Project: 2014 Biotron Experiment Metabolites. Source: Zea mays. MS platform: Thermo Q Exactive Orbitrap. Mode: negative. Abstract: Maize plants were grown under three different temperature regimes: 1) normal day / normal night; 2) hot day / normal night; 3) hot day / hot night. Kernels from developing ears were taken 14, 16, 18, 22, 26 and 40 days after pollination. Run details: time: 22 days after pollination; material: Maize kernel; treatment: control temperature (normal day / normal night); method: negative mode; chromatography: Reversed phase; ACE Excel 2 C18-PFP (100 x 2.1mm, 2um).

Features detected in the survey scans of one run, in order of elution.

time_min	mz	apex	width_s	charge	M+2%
0.92	181.007	5.2e4	3	-	-
0.92	624.093	5.2e4	3	-	-
0.92	426.074	5.2e4	2	-	-
0.92	267.963	3.2e4	2	-	-
0.93	213.049	4.1e5	6	-	-
0.93	325.125	3.4e5	4	-	-
0.93	226.065	2.8e5	6	-	-
0.93	537.148	2.4e5	3	1	-
0.93	200.017	2.4e5	6	-	-
0.93	298.114	2.0e5	3	-	-
0.93	371.137	1.7e5	3	-	-
0.93	286.114	1.5e5	4	-	-
0.93	189.004	1.4e5	4	-	-
0.93	421.006	1.2e5	3	-	-
0.93	367.104	1.1e5	3	-	-
0.93	594.105	1.1e5	4	-	-
0.93	575.018	1.1e5	2	-	-
0.93	127.051	1.1e5	5	-	-
0.93	275.018	1.0e5	4	-	-
0.93	368.124	9.5e4	2	-	-
0.93	190.928	9.2e4	2	-	-
0.93	174.088	9.0e4	3	-	-
0.93	242.943	8.7e4	6	-	-
0.93	287.098	8.4e4	4	-	-
0.93	151.007	8.1e4	2	-	-
0.93	687.126	8.0e4	2	-	-
0.93	327.010	8.0e4	6	-	-
0.93	301.114	7.0e4	2	-	-
0.93	549.084	7.0e4	3	-	-
0.93	130.958	7.0e4	3	-	-
0.93	425.091	6.5e4	1	-	-
0.93	572.114	5.6e4	3	-	-
0.93	111.031	5.2e4	3	-	-
0.93	342.983	5.1e4	4	-	-
0.93	119.054	3.2e4	4	-	-
0.93	241.093	1.1e5	4	-	-
0.93	113.989	9.8e4	4	-	-
0.93	150.049	9.2e4	5	-	-
0.93	162.982	8.0e4	4	-	-
0.93	228.064	7.7e4	5	-	-
0.93	370.140	6.5e4	2	-	-
0.93	313.125	6.4e4	4	-	-
0.93	913.249	5.8e4	4	-	-
0.93	186.038	3.6e4	4	-	-
0.94	277.033	3.4e5	5	-	-
0.94	327.141	3.4e5	4	-	-
0.94	369.120	3.1e5	3	1	-
0.94	144.030	1.6e5	4	-	-
0.94	244.023	1.5e5	4	-	-
0.94	126.020	7.2e4	2	-	-
0.94	787.188	7.0e4	4	-	-
0.94	356.999	6.0e4	2	-	-
0.94	570.180	5.3e4	3	-	-
0.94	279.048	3.5e5	6	-	-
0.94	78.958	1.4e5	6	-	-
0.94	207.014	1.3e5	3	-	-
0.94	157.025	1.1e5	3	-	-
0.94	409.075	1.1e5	3	-	-
0.94	326.109	1.0e5	4	-	-
0.94	255.072	9.6e4	4	-	-
0.94	229.011	9.6e4	5	-	-
0.94	737.142	9.5e4	7	-	-
0.94	243.039	9.4e4	4	-	-
0.94	90.027	8.8e4	3	-	-
0.94	122.025	7.5e4	5	-	-
0.94	849.189	6.4e4	2	-	-
0.94	338.988	5.7e4	4	-	-
0.94	186.052	5.3e4	5	-	-
0.94	204.004	5.2e4	5	-	-
0.94	178.978	4.8e4	4	-	-
0.94	421.075	4.8e4	4	-	-
0.95	555.165	2.5e5	5	-	-
0.95	328.125	1.2e5	4	-	-
0.95	257.087	9.7e4	3	-	-
0.95	102.956	8.2e4	3	-	-
0.95	903.267	8.1e4	4	1	-
0.95	838.243	7.9e4	4	-	-
0.95	199.033	6.1e4	4	-	-
0.95	147.043	5.1e4	5	-	-
0.95	294.029	4.9e4	2	-	-
0.95	164.927	4.6e4	2	-	-
0.95	320.117	4.6e4	3	-	-
0.95	194.946	2.2e5	5	-	-
0.95	116.928	2.0e5	8	-	-
0.95	505.178	1.8e5	2	1	-
0.95	88.987	1.8e5	4	-	-
0.95	447.070	1.2e5	5	-	-
0.95	112.040	7.9e4	1	-	-
0.95	331.124	7.3e4	3	-	-
0.95	266.004	7.0e4	5	-	-
0.95	441.073	6.2e4	2	-	-
0.95	446.077	5.3e4	4	-	-
0.95	98.955	4.3e4	8	-	-
0.95	514.126	4.2e4	3	-	-
0.95	219.051	3.6e4	5	-	-
0.96	164.957	3.3e5	5	-	-
0.96	852.260	1.6e5	7	1	-
0.96	496.128	1.5e5	7	-	-
0.96	537.062	1.5e5	6	-	-
0.96	508.076	1.2e5	7	-	-
0.96	499.142	9.6e4	3	-	-
0.96	619.104	7.2e4	4	-	-
0.96	386.948	4.2e4	3	-	-
0.96	136.015	4.1e4	2	-	-
0.96	113.035	3.8e4	4	-	-
0.97	511.147	1.2e5	7	-	-
0.97	118.993	6.3e4	5	-	-
0.97	610.192	5.2e4	2	-	-
0.97	651.165	4.9e4	2	-	-
0.97	564.115	4.8e4	4	-	-
0.97	189.989	4.5e4	2	-	-
0.97	714.670	4.0e4	4	-	-
0.97	477.083	3.9e4	4	-	-
0.97	171.006	2.1e5	7	-	-
0.97	578.131	9.7e4	4	-	-
0.97	152.978	9.6e4	6	-	-
0.97	556.168	7.3e4	4	-	-
0.97	431.079	5.6e4	6	-	-
0.97	123.020	5.5e4	5	-	-
0.97	289.033	4.5e4	6	-	-
0.98	803.182	1.2e5	6	-	-
0.98	497.044	6.0e4	5	-	-
0.98	901.158	4.0e4	6	-	-
0.99	323.079	1.9e5	3	-	-
0.99	559.045	1.4e5	6	-	-
0.99	321.063	1.1e5	4	-	-
0.99	301.065	8.0e4	4	-	-
0.99	322.082	5.9e4	3	-	-
0.99	929.144	5.4e4	7	-	-
0.99	88.988	3.5e5	2	-	-
0.99	75.008	3.2e5	3	-	-
0.99	116.071	9.0e4	4	-	-
0.99	387.312	7.9e4	9	-	-
0.99	567.053	5.2e4	3	-	-
1.00	304.992	1.2e5	12	-	-
1.00	513.086	1.2e5	4	-	-
1.00	161.006	1.0e5	12	-	-
1.00	276.025	5.6e4	3	-	-
1.00	267.036	5.3e4	1	-	-
1.00	581.072	4.6e4	4	-	-
1.00	288.034	1.3e5	3	-	-
1.00	255.072	6.7e4	3	-	-
1.00	530.155	5.1e4	3	-	-
1.00	92.025	5.0e4	6	-	-
1.00	776.698	4.7e4	6	-	-
1.01	795.193	1.2e5	4	-	-
1.01	393.044	8.2e4	3	-	-
1.01	230.991	1.3e5	9	-	-
1.01	385.099	1.2e5	3	-	-
1.02	595.089	1.9e5	12	-	-
1.02	181.012	1.4e5	13	-	-
1.02	418.128	1.2e5	3	-	-
1.02	433.107	1.2e5	2	-	-
1.02	78.958	8.8e4	2	-	-
1.02	747.196	5.3e4	3	-	-
1.02	275.022	4.1e5	11	-	-
1.02	274.025	1.1e5	5	-	-
1.02	519.094	8.6e4	13	-	-
1.03	71.013	3.2e5	3	-	-
1.03	116.007	2.4e5	13	-	-
1.03	529.153	2.3e5	7	-	-
1.03	302.049	1.9e5	7	-	-
1.03	516.157	1.4e5	8	-	-
1.03	727.141	7.9e4	3	-	-
1.03	386.909	6.5e4	6	-	-
1.03	277.991	4.4e4	2	-	-
1.03	840.233	2.1e5	11	1	-
1.03	405.079	1.1e5	11	-	-
1.03	404.999	6.1e4	2	-	-
1.03	543.108	5.0e4	2	-	-
1.04	855.198	1.0e5	5	-	-
1.04	745.111	5.7e4	4	-	-
1.05	133.047	1.4e5	3	-	-
1.05	72.992	1.2e5	3	-	-
1.05	478.138	1.1e5	3	-	-
1.05	117.008	5.1e4	4	-	-
1.05	480.112	3.6e4	3	-	-
1.06	518.143	2.5e5	10	-	-
1.06	585.128	1.3e5	14	1	-
1.06	555.116	5.4e4	3	-	-
1.06	194.988	4.0e4	2	-	-
1.06	103.015	4.9e4	2	-	-
1.06	110.036	4.5e4	3	-	-
1.06	518.075	4.2e4	3	-	-
1.07	127.040	4.6e4	2	-	-
1.07	596.092	4.2e4	4	-	-
1.07	549.053	4.1e4	2	-	-
1.07	186.965	4.1e4	2	-	-
1.07	78.958	6.2e4	3	-	-
1.07	637.099	3.9e4	3	-	-
1.07	194.103	3.6e4	2	-	-
1.08	617.069	7.4e4	4	-	-
1.08	551.062	5.9e4	3	-	-
1.08	252.973	2.9e5	15	-	-
1.08	72.992	1.2e5	2	-	-
1.08	415.026	5.4e4	2	-	-
1.08	637.183	4.9e4	5	-	-
1.08	114.002	4.2e4	5	-	-
1.09	498.115	1.5e5	13	1	-
1.09	111.009	9.4e4	18	-	-
